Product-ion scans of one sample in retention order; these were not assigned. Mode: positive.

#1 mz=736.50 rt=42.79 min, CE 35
595.48	100
596.58	33

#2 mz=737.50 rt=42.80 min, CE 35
595.48	100
596.47	42
597.51	12

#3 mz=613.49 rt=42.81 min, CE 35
241.38	6
313.36	6
333.40	7
335.36	18
337.39	13
341.39	8
351.33	5
367.13	5
383.45	6
397.34	9
398.29	7
399.20	8
415.47	6
437.41	8
443.30	6
448.37	6
449.45	6
450.39	7
475.23	5
489.43	14
491.50	8
501.08	6
503.44	25
515.57	6
517.41	7
521.52	46
522.49	10
529.56	8
531.60	8
539.54	23
540.61	7
543.42	9
557.39	7
577.58	12
595.53	100
596.62	36

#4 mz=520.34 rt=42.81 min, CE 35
184.16	61
502.41	100
503.45	26

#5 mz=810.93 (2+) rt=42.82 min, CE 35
665.87	8
666.55	11
680.06	55
680.95	7
722.61	15
723.52	4
727.71	5
736.68	100
737.66	15
787.96	8
788.64	9
793.71	10
795.06	3
994.48	4
1065.53	8
1066.64	4
1164.59	19
1165.69	11
1166.70	4
1221.62	7
1222.66	6

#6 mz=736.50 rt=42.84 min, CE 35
595.41	100
596.43	37

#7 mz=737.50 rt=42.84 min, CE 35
595.43	100
596.47	42
597.51	10

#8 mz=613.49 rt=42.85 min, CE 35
213.14	7
227.27	6
259.21	7
261.31	8
309.27	8
333.38	11
335.37	13
337.45	12
341.33	6
351.35	7
369.40	7
397.29	9
398.44	6
399.33	9
449.08	8
450.35	12
489.24	23
491.42	8
503.52	22
504.43	10
515.64	7
517.58	8
518.63	8
520.85	6
521.53	32
522.47	12
529.47	9
539.49	29
540.56	12
543.42	6
557.46	11
559.51	8
567.62	7
577.54	13
595.50	100
596.56	39

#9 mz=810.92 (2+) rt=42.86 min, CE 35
308.28	6
439.01	3
456.26	4
538.42	3
666.07	29
667.02	10
680.12	91
681.07	21
682.23	3
722.67	27
723.55	7
727.95	13
736.38	97
737.08	100
738.07	10
780.37	5
788.15	28
789.13	7
793.46	19
994.58	8
995.59	4
1065.53	16
1066.46	5
1164.63	30
1165.63	19
1166.70	5
1221.67	16
1222.65	12
1223.72	4

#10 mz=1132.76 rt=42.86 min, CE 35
1043.58	4
1101.54	100
1102.67	3

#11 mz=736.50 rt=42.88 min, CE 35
595.51	100
596.54	31

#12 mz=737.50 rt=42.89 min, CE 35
595.51	100
596.52	36
597.51	8

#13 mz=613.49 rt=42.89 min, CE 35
199.27	5
277.39	5
325.30	5
333.44	6
335.31	14
337.37	16
373.41	5
379.55	5
397.44	7
398.60	8
399.38	8
411.47	6
433.40	5
437.55	5
439.47	6
449.49	9
450.46	9
461.60	5
475.49	5
477.43	5
489.55	10
490.53	6
503.52	24
504.51	7
515.48	8
517.52	10
521.52	48
522.56	21
529.54	11
539.59	26
540.50	9
543.39	8
557.53	9
577.64	9
595.49	100
596.65	36

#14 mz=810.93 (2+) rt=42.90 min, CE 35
666.13	19
667.18	5
680.14	68
681.19	16
722.51	15
723.17	10
727.79	4
728.44	3
736.66	100
737.57	25
780.36	3
788.14	20
793.21	10
994.51	5
1065.47	12
1066.55	10
1164.58	21
1165.58	15
1166.53	4
1221.64	9
1222.57	8
1223.71	3

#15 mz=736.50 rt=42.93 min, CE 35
595.49	100
596.50	35

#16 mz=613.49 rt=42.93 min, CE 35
261.29	7
313.36	6
317.39	7
333.37	8
335.33	13
337.33	12
341.43	6
367.43	7
397.36	8
398.34	7
399.40	10
419.53	6
421.62	5
449.41	6
450.29	9
451.45	5
475.48	7
477.53	6
489.46	12
491.52	6
501.62	8
503.45	26
504.47	8
517.54	7
521.47	43
522.51	15
525.51	6
529.46	8
539.51	29
540.56	13
543.43	11
557.33	9
559.56	5
577.49	8
595.57	100
596.59	29

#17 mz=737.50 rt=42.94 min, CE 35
595.49	100
596.48	41
597.49	9

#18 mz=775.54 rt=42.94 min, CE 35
241.27	13
327.53	10
335.00	7
371.23	10
389.42	7
405.23	9
512.52	15
540.45	6
554.20	15
574.80	8
595.54	19
603.65	8
613.49	100
614.73	11
619.34	8
634.68	7
639.49	12
655.81	16
656.64	7
661.58	22
662.92	23
675.73	8
676.48	12
680.62	7
697.15	18
703.45	14
704.12	8
721.63	22
725.07	9
728.46	7
738.51	16
739.46	74
755.58	20
756.55	28
757.55	83
758.82	15

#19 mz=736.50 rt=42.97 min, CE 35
595.53	100
596.57	39

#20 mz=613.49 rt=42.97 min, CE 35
187.33	4
241.17	6
255.24	4
279.22	5
315.42	5
319.40	4
333.29	8
335.47	11
337.23	12
369.41	5
383.49	5
397.31	6
398.36	5
399.28	7
429.54	4
449.43	6
450.29	9
475.57	7
489.32	11
503.46	23
504.48	5
515.56	4
517.48	7
521.58	31
522.62	10
529.48	6
531.49	4
539.55	23
540.57	8
543.38	11
557.02	4
557.69	5
571.35	5
577.60	7
595.53	100
596.58	25

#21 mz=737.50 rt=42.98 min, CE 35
595.47	100
596.48	40
597.56	8

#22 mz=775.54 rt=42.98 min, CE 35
261.71	9
335.66	7
354.33	11
373.74	9
378.18	9
387.29	16
405.24	51
461.35	13
469.48	10
479.30	20
497.24	12
513.45	7
584.01	9
612.66	8
613.59	100
614.58	13
625.60	9
633.72	11
655.53	44
662.73	17
663.37	8
665.61	12
678.55	9
679.72	9
685.43	13
697.40	17
702.94	7
703.72	17
716.50	10
721.50	62
722.45	12
739.45	62
740.46	7
756.99	75
757.68	74
758.86	20

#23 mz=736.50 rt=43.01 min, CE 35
595.44	100
596.48	30

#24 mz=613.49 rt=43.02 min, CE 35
241.38	6
261.31	5
283.44	4
315.13	5
317.42	6
335.42	14
337.46	10
355.50	4
383.39	5
393.40	5
397.38	5
429.35	4
437.53	4
449.37	5
451.38	5
473.54	5
475.47	9
477.47	6
488.25	4
489.43	14
491.56	4
502.63	5
503.44	18
504.42	10
517.54	4
521.46	41
522.58	13
529.47	7
531.52	6
539.44	28
540.45	9
543.46	10
557.54	9
577.51	7
595.47	100
596.60	28

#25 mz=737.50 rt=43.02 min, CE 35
595.51	100
596.49	37
597.55	7

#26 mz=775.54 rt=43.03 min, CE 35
267.26	8
340.01	18
342.94	11
363.25	10
373.37	12
388.91	11
404.95	7
423.46	6
436.30	6
461.49	6
479.26	18
497.54	12
498.36	8
516.28	6
565.42	11
585.38	13
611.45	7
613.51	81
614.72	35
624.57	9
627.63	6
646.55	8
655.46	9
665.64	8
672.68	8
676.51	14
677.56	10
697.47	46
721.67	68
731.54	8
732.50	7
738.46	10
739.53	62
755.63	11
757.34	100
758.65	10

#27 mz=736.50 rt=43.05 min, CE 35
595.43	100
596.47	31

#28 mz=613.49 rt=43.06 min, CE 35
241.36	5
243.42	5
261.26	5
271.17	6
315.37	5
333.35	4
335.35	7
337.35	10
341.38	5
367.17	8
379.60	5
391.27	5
398.39	6
399.41	5
449.47	4
451.54	4
471.28	4
475.48	4
489.25	14
493.42	4
503.32	23
504.47	6
515.54	5
517.52	4
521.44	34
522.63	13
529.51	8
531.54	6
538.88	4
539.48	20
540.43	7
543.48	5
557.66	8
578.57	4
595.54	100
596.56	30

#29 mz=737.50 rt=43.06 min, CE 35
595.50	100
596.46	36
597.56	7

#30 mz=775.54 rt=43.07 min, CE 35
305.22	3
339.21	8
341.07	5
405.21	12
479.23	13
493.37	5
503.33	5
521.42	5
536.77	4
537.60	4
559.70	4
583.51	3
611.33	4
613.55	71
614.60	14
637.37	4
645.46	8
655.50	4
657.69	8
661.53	8
662.86	8
663.73	4
676.34	4
679.80	13
681.74	5
697.33	26
703.49	5
707.65	5
713.57	4
721.58	41
722.78	3
725.05	4
739.45	43
756.42	21
757.38	100
758.51	11

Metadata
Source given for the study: Glycine max
Instrument: LTQ-FT (Thermo Fisher Scientific)
Run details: cultivar: Koitozairai; tissue: green seed; organism: Glycine max
Data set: Comparison of seed metabolites among soybean varieties
